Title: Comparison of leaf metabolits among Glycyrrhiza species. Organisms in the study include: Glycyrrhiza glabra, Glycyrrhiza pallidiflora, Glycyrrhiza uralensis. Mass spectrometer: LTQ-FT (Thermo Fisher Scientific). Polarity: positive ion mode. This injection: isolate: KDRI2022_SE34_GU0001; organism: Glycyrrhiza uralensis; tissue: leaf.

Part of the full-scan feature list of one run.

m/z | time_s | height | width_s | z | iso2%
497.311 | 2698 | 1.0e5 | 10 | 1 | -
439.175 | 2702 | 1.1e5 | 10 | - | -
367.227 | 2706 | 3.1e5 | 14 | 1 | 4
385.129 | 2706 | 3.1e5 | 10 | 1 | -
479.279 | 2708 | 1.2e5 | 12 | 1 | -
376.038 | 2708 | 1.2e5 | 22 | - | -
383.222 | 2715 | 2.9e5 | 10 | 1 | 4
369.133 | 2716 | 2.2e5 | 10 | 1 | -
425.196 | 2725 | 6.4e5 | 12 | 1 | 4
451.284 | 2725 | 1.9e5 | 7 | 1 | 5
425.184 | 2725 | 1.6e5 | 10 | 1 | 3
425.191 | 2725 | 9.9e4 | 12 | 1 | 26
861.499 | 2736 | 1.4e5 | 12 | 1 | 11
893.489 | 2736 | 1.1e5 | 21 | 1 | 12
367.227 | 2737 | 5.2e5 | 10 | 1 | 2
877.494 | 2737 | 2.5e5 | 16 | 1 | 11
368.230 | 2737 | 1.3e5 | 10 | 1 | -
367.218 | 2737 | 1.2e5 | 10 | 1 | 3
399.144 | 2738 | 3.6e5 | 10 | 1 | 2
451.284 | 2749 | 1.3e5 | 9 | 1 | -
451.285 | 2774 | 1.2e5 | 10 | 1 | 4
775.425 | 2782 | 1.6e5 | 12 | 1 | 7
770.470 | 2782 | 1.2e5 | 11 | 1 | 8
759.430 | 2787 | 3.0e5 | 11 | 1 | 10
409.201 | 2788 | 2.0e5 | 10 | 1 | -
439.175 | 2802 | 2.4e5 | 12 | 1 | -
877.494 | 2810 | 1.2e5 | 18 | 1 | 8
861.499 | 2816 | 2.0e5 | 21 | 1 | 13
856.544 | 2816 | 9.9e4 | 21 | 1 | 10
423.181 | 2820 | 1.3e5 | 11 | 1 | -
845.504 | 2835 | 1.5e5 | 19 | 1 | 20
747.430 | 2862 | 1.4e5 | 21 | 1 | 9
742.475 | 2862 | 9.7e4 | 23 | 1 | 8
1123.679 | 2882 | 2.1e5 | 334 | - | -
847.520 | 2890 | 1.1e5 | 27 | 1 | 13
643.241 | 2894 | 2.4e5 | 15 | 1 | 14
1124.683 | 2910 | 1.4e5 | 332 | - | -
845.504 | 2912 | 1.3e5 | 14 | 1 | 23
840.549 | 2912 | 9.9e4 | 14 | 1 | -
829.509 | 2934 | 2.0e5 | 12 | 1 | 13
747.430 | 2936 | 1.2e5 | 24 | - | -
742.475 | 2945 | 1.3e5 | 24 | 1 | -
827.493 | 2975 | 1.1e5 | 14 | 1 | 17
607.292 | 2998 | 5.6e5 | 11 | 1 | -
629.274 | 2998 | 1.3e5 | 13 | 1 | 3
607.268 | 2998 | 1.3e5 | 11 | 1 | -
309.998 | 3004 | 1.6e5 | 14 | - | -
308.001 | 3006 | 2.1e5 | 12 | - | -
609.272 | 3012 | 1.4e5 | 177 | - | -
609.281 | 3042 | 1.4e6 | 173 | - | -
810.417 | 3042 | 4.9e5 | 174 | 2 | -
810.401 | 3104 | 1.1e5 | 177 | - | -
810.902 | 3146 | 1.0e5 | 177 | - | -
810.373 | 3148 | 1.1e5 | 174 | 2 | -
610.285 | 3150 | 3.7e5 | 177 | - | -
609.257 | 3150 | 1.6e5 | 173 | - | -
609.281 | 3212 | 2.1e5 | 12 | 1 | 6
810.417 | 3212 | 1.2e5 | 12 | 2 | -
